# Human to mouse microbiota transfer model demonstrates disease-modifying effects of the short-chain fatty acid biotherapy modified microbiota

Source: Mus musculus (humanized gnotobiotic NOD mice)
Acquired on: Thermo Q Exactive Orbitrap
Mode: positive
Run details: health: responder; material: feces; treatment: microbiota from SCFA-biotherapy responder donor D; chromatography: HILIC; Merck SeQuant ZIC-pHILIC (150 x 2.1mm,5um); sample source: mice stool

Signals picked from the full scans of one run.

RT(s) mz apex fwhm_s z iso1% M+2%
793 276.1195 3.3e7 24 1 12 -
793 166.0536 1.2e7 17 1 5 -
794 258.1094 8.3e6 27 - - -
797 175.1083 1.9e7 22 - - -
800 203.1397 2.0e7 16 1 10 -
801 176.0923 9.2e7 20 1 9 -
801 205.0824 9.4e6 53 1 9 -
801 337.1373 8.8e6 16 1 20 -
801 315.1554 9.2e6 17 1 15 -
802 246.1089 1.4e7 17 1 9 -
802 262.1404 9.7e6 16 - - -
803 192.1237 7.4e6 16 1 12 -
806 259.1291 1.1e7 36 - - -
807 270.0976 7.7e6 17 1 14 -
808 240.0872 7.1e7 15 1 12 2
809 326.1455 5.8e6 49 - - -
811 323.1830 9.9e6 23 1 18 30
812 442.2707 7.7e7 47 1 29 5
812 260.1245 2.7e7 36 1 11 -
812 258.0976 1.7e7 18 1 11 -
812 464.2530 9.2e6 37 1 30 -
812 243.1456 7.3e6 20 - - -
812 286.1402 2.6e7 16 1 13 2
816 277.1396 1.0e7 30 1 11 -
817 365.1821 3.5e7 17 1 21 -
818 342.1664 8.7e6 21 1 19 -
819 118.0865 7.7e6 16 1 8 -
822 168.0772 3.2e8 18 1 8 1
822 248.1246 6.3e6 15 - - -
823 162.0765 1.0e7 37 - - -
823 130.0866 8.8e6 21 - - -
823 140.0345 7.5e6 30 1 8 -
825 283.1408 8.1e6 20 1 13 -
827 286.0538 7.9e6 21 1 12 -
828 205.1188 7.5e6 18 - - -
829 264.0719 5.9e6 22 - - -
831 241.1300 2.3e7 15 1 11 -
833 148.0971 5.6e6 17 - - -
834 272.1245 1.4e8 17 1 12 2
834 252.1083 3.8e7 62 1 10 -
